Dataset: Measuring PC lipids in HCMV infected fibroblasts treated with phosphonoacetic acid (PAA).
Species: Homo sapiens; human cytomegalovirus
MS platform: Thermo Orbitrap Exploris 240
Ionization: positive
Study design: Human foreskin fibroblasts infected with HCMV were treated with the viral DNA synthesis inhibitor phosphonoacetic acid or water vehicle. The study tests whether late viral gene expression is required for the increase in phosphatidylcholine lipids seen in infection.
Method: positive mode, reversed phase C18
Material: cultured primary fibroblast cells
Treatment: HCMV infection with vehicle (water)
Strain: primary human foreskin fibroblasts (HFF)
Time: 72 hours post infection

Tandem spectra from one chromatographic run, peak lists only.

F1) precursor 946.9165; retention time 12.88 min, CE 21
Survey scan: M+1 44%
ProductMz:
102.1277,113.1403,401.0139,458.9153,494.1843,579.2005,946.9127
height:
100,5,5,5,4,5,60

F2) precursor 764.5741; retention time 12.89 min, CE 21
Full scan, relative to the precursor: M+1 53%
ProductMz:
102.1277,764.5736
height:
100,37

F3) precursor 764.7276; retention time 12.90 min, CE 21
ProductMz:
102.1277
height:
100

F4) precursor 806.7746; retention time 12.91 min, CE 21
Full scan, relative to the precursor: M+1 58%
ProductMz:
102.1276,415.2742,806.7860
height:
100,5,5

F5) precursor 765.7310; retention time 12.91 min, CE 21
ProductMz:
102.1277,103.1310
height:
100,15

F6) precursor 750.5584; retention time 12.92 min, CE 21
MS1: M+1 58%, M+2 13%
ProductMz:
88.1121,750.5586
height:
100,54

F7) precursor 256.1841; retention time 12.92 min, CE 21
ProductMz:
88.0757,125.1075,157.0796,194.0093,256.1842
height:
1,1,1,5,100

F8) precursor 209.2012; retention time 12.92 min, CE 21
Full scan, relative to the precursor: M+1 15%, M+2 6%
ProductMz:
149.0233,167.0339,209.2011
height:
4,1,100

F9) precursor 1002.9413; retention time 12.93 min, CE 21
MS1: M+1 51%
ProductMz:
126.0010,238.0346,280.3385,660.0705,752.7705,889.4802,1002.9394
height:
8,9,10,8,8,8,100

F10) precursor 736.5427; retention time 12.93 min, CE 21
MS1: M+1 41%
ProductMz:
181.9052,234.7467,315.6960,366.7311,470.1296,523.9373,551.3288,608.3955,624.7418,664.4561
height:
27,26,29,32,32,33,34,45,32,100

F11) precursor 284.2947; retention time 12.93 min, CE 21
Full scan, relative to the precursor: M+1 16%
ProductMz:
284.0562,284.2946
height:
1,100

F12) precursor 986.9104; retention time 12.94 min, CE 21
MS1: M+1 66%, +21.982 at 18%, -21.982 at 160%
ProductMz:
117.1278,130.8878,151.0087,465.9416,702.0571,779.9192,986.9196
height:
9,7,8,8,9,8,100

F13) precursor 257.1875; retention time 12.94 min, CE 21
ProductMz:
195.0128,257.1876
height:
4,100

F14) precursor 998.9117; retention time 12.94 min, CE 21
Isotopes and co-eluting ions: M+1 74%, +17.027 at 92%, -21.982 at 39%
ProductMz:
129.1204,139.9420,215.2552,436.4426,702.6829,998.9103
height:
8,7,7,7,7,100

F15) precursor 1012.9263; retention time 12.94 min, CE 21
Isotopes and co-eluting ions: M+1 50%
ProductMz:
116.0851,322.1223,593.3022,719.0152,823.4837,965.2922,1012.9338
height:
10,10,12,9,11,10,100

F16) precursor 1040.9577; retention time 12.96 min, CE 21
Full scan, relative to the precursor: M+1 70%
ProductMz:
135.0308,330.7471,578.6031,698.8795,875.5361,1040.9551
height:
7,6,7,8,8,100

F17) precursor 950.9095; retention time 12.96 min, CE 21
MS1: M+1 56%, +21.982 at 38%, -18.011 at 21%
ProductMz:
428.4854,447.1292,489.3584,950.9170
height:
5,6,6,100

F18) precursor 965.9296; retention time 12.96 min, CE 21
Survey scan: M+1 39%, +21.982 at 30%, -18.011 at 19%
ProductMz:
102.1277,103.1311,965.9304
height:
100,10,53

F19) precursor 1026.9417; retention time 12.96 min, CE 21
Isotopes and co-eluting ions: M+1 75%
ProductMz:
177.8234,278.1791,283.7009,284.8317,491.4196,514.2382,602.5787,900.3785,1026.9387
height:
17,16,18,14,16,17,16,17,100

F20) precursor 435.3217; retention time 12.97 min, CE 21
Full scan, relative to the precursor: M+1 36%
ProductMz:
68.0357,73.9214,101.1091,106.0895,184.2264,271.7536,435.3245
height:
24,25,23,24,23,24,100

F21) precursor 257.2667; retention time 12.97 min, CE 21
ProductMz:
59.0908,75.9369,97.0151,97.0241,195.0126,227.2355,257.2668
height:
1,1,1,1,3,1,100

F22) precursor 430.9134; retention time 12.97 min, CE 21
ProductMz:
60.0808,64.9775,158.9640,430.9149
height:
7,10,100,20

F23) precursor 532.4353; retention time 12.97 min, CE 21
ProductMz:
97.0370,142.1227,146.8954,216.7706,243.8176
height:
28,100,26,26,27

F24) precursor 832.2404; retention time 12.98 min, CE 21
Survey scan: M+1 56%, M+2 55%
ProductMz:
102.1278,151.8494,158.9639,170.1901,218.7465,221.0854,240.0970,281.0506,299.0626,312.8978,355.0705,356.0719,429.3054
height:
100,28,36,30,27,27,27,27,36,31,94,59,28

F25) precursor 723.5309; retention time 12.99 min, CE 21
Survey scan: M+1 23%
ProductMz:
86.8855,109.0291,121.0357,171.8538,370.3565,394.9602,433.7851,496.2681,551.3288,552.3305,608.3954,664.4578,723.5316
height:
5,5,5,5,7,5,5,10,6,14,34,25,100

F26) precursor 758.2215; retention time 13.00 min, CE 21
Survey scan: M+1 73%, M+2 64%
ProductMz:
126.0003,142.0857,149.0449,167.0548,184.0733,221.0844,225.0434,239.0953,281.0517,299.0617,341.0169,355.0697,359.0284,415.0366,429.0883,466.1087,482.8207,503.1098,556.8709,758.2221
height:
3,3,10,5,8,10,7,9,14,28,4,12,19,12,12,3,4,15,4,100

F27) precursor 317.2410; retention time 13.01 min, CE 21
ProductMz:
59.9311,70.0979,102.1277
height:
16,15,100

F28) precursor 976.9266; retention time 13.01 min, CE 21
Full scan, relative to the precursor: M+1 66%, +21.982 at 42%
ProductMz:
317.8003,341.2616,385.7742,873.4977,929.9540,976.9273
height:
4,4,4,4,4,100

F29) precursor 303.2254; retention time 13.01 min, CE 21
ProductMz:
76.9416,102.1277,114.8918,157.0915,194.8834,195.7913,202.0887
height:
7,100,7,6,7,8,13

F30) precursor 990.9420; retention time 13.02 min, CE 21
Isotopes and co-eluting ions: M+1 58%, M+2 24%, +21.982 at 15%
ProductMz:
128.8289,211.1182,218.7927,682.4616,990.9423
height:
1,2,1,2,100

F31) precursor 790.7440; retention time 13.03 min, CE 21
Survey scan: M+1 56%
ProductMz:
92.0585,193.9865,198.0941,301.0638,378.0245,568.2576,605.5491,606.5507,790.7456
height:
13,13,15,13,14,13,100,21,59

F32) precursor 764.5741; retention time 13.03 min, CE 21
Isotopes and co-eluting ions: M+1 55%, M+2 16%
ProductMz:
102.1277,764.5741
height:
100,34

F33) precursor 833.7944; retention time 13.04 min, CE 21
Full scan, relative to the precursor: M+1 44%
ProductMz:
102.1277,103.1312,149.0451,172.1703,221.0849,287.7359,299.0611,355.0696,356.0712,357.0678,544.5489,747.4908,767.4395,833.7939
height:
100,14,5,5,5,4,9,19,14,5,4,6,4,9

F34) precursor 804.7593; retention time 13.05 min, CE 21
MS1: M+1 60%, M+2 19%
ProductMz:
142.1593,301.1414,413.2662,414.2693,414.3039,415.2731,804.7598
height:
17,4,100,93,6,6,11

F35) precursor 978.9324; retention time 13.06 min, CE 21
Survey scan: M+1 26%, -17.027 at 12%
ProductMz:
102.1277,236.9276,296.0685,303.7725,386.3525,390.3694,560.4252,637.9463,811.4421,978.9360
height:
15,11,11,10,10,9,11,12,12,100

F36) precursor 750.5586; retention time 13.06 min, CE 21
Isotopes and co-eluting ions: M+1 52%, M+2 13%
ProductMz:
88.1120,369.3512,370.3550,750.5583
height:
100,6,9,59

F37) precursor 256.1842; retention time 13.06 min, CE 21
ProductMz:
125.1072,194.0093,256.1841
height:
1,5,100

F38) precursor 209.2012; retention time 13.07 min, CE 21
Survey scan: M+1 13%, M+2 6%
ProductMz:
149.0233,209.2010
height:
4,100

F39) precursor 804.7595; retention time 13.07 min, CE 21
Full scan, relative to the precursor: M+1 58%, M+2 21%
ProductMz:
118.8582,142.1590,413.2678,414.2706,415.2714
height:
13,33,38,100,58

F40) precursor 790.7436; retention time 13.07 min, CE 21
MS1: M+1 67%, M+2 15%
ProductMz:
102.1276,210.8203,271.1134,293.8174,509.7768,510.2968,533.2898,561.8510
height:
100,78,80,75,81,75,83,89

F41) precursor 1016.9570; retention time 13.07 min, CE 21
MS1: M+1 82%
ProductMz:
129.0853,202.0655,400.1444,1016.9579
height:
2,5,2,100

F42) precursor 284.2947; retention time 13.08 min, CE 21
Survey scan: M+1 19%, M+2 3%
ProductMz:
284.0559,284.2946
height:
1,100

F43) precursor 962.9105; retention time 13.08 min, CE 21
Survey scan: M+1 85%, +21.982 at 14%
ProductMz:
102.1279,219.1832,227.2402,319.0728,408.7717,435.3487,962.9189
height:
7,3,4,3,3,4,100

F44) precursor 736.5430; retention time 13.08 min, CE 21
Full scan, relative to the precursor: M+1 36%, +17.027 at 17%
ProductMz:
188.9261,189.7730,269.1548,369.3517,444.6883,495.2664,551.3283,607.3881,663.4540,736.5417
height:
2,3,2,7,3,4,9,9,14,100

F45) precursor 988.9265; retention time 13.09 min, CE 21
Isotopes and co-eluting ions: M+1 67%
ProductMz:
210.9984,328.9198,546.5903,988.9345
height:
3,3,3,100

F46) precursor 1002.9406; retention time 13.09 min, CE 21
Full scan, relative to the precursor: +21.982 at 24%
ProductMz:
127.9471,161.8287,203.0854,453.2342,515.9906,558.5211,801.6995,905.7833,1002.9420
height:
4,4,20,5,4,5,5,5,100

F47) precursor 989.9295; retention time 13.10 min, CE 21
ProductMz:
110.8764,296.3638,473.3940,515.8796,989.9351
height:
4,4,5,5,100

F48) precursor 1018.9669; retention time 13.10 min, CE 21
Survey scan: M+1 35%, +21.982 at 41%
ProductMz:
217.1541,284.9668,304.2032,355.0693,359.0289,531.5409,833.4735,964.8599,1018.9645
height:
7,6,7,11,7,7,8,8,100

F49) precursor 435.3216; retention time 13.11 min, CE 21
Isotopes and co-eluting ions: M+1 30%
ProductMz:
55.0066,71.9045,127.0709,132.0481,199.7907,226.9776,435.3277
height:
25,23,23,21,24,25,100

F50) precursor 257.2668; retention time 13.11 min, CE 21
ProductMz:
70.9021,90.0362,195.0127,202.0656,257.2668
height:
1,1,2,1,100

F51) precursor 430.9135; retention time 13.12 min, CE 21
ProductMz:
60.0808,64.9775,158.9640,430.9159
height:
9,12,100,16
